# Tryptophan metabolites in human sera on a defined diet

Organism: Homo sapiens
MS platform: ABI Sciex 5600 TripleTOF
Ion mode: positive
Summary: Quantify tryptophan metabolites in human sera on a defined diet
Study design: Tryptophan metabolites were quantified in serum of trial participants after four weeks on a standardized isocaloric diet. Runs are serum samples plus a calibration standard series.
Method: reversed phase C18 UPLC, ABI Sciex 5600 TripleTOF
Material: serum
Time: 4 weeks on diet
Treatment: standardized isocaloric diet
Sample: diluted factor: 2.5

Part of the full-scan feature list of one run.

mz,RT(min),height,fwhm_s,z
405.377,17.83,2.1e2,14,-
149.146,17.83,2.1e2,14,-
390.819,17.83,2.0e2,16,-
198.205,17.83,1.7e2,14,-
383.343,17.83,1.5e2,14,-
240.256,17.83,1.5e2,14,-
151.162,17.83,1.4e2,16,-
403.366,17.83,8.8e1,14,-
167.049,17.83,5.7e1,55,-
354.378,17.86,6.2e2,9,-
160.632,17.86,3.5e2,16,-
52.021,17.86,2.9e2,41,-
226.240,17.86,2.6e2,16,-
142.136,17.86,1.6e2,16,-
128.118,17.86,8.1e1,14,-
170.170,17.86,7.4e1,11,-
57.056,17.86,4.9e1,34,-
56.015,17.86,3.9e1,32,-
270.309,17.90,2.9e2,14,-
135.129,17.90,2.7e2,9,-
69.050,17.90,1.9e2,21,-
342.317,17.94,3.4e2,21,-
279.261,17.94,2.2e2,32,-
337.206,17.94,2.0e2,30,-
212.223,17.94,1.8e2,18,-
123.129,17.94,1.5e2,14,-
300.179,17.94,1.1e2,23,-
241.278,17.94,1.0e2,21,-
191.198,17.94,9.1e1,18,-
53.016,17.98,2.6e2,48,-
221.176,17.98,1.7e2,11,-
469.444,17.98,5.4e1,16,-
167.160,17.98,3.5e1,21,-
353.339,18.02,2.0e2,37,2
235.194,18.02,1.8e2,16,-
305.191,18.02,1.5e2,25,-
496.481,18.02,1.3e2,7,-
236.193,18.02,9.1e1,34,-
496.398,18.02,9.0e1,28,-
493.443,18.02,7.1e1,16,-
449.413,18.02,6.7e1,11,-
223.192,18.02,6.3e1,18,-
229.238,18.02,4.3e1,16,-
228.219,18.06,1.2e2,34,-
74.065,18.06,3.6e1,55,-
396.376,18.09,9.6e1,23,-
399.358,18.09,9.1e1,16,-
177.145,18.13,5.8e2,9,-
214.202,18.13,1.8e2,11,-
394.374,18.13,1.4e2,12,-
401.313,18.13,1.3e2,12,-
395.375,18.13,8.0e1,16,-
369.345,18.13,6.5e1,16,-
383.831,18.13,4.7e1,16,-
88.119,18.13,3.8e1,23,-
338.380,18.17,3.0e2,55,1
457.403,18.17,2.5e2,16,-
313.309,18.17,6.0e1,18,-
390.819,18.21,1.2e2,34,-
345.332,18.21,8.8e1,16,-
313.176,18.21,8.7e1,23,-
371.399,18.21,6.9e1,12,-
171.094,18.21,3.9e1,14,-
291.301,18.25,1.6e2,11,-
305.195,18.25,1.2e2,23,-
67.045,18.25,3.2e1,25,-
371.809,18.29,2.9e2,51,-
319.297,18.29,2.0e2,12,-
349.224,18.29,1.3e2,51,-
320.302,18.29,8.2e1,14,-
54.036,18.29,7.9e1,53,-
308.280,18.29,5.7e1,23,-
300.175,18.29,5.5e1,16,-
178.176,18.29,2.8e1,23,-
138.141,18.29,2.7e1,23,-
344.830,18.36,3.6e2,53,-
352.331,18.36,2.4e2,48,2
324.362,18.36,1.4e2,14,-
384.338,18.36,7.0e1,39,-
280.191,18.36,6.2e1,34,-
350.283,18.36,4.5e1,14,-
51.013,18.36,4.4e1,74,-
398.384,18.36,3.6e1,23,-
64.010,18.36,2.9e1,21,-
385.389,18.40,2.5e2,18,1
461.375,18.40,5.1e1,18,-
309.240,18.40,4.9e1,16,-
251.155,18.40,4.0e1,16,-
53.028,18.40,3.6e1,7,-
337.206,18.44,6.1e2,11,-
225.208,18.44,4.5e2,7,-
211.192,18.44,4.4e2,9,-
193.178,18.44,4.3e2,9,1
325.247,18.44,4.2e2,11,1
339.327,18.44,4.1e2,9,-
265.276,18.44,4.0e2,9,-
185.173,18.44,3.9e2,9,-
179.160,18.44,3.8e2,9,-
197.174,18.44,3.6e2,9,1
303.263,18.44,3.6e2,11,-
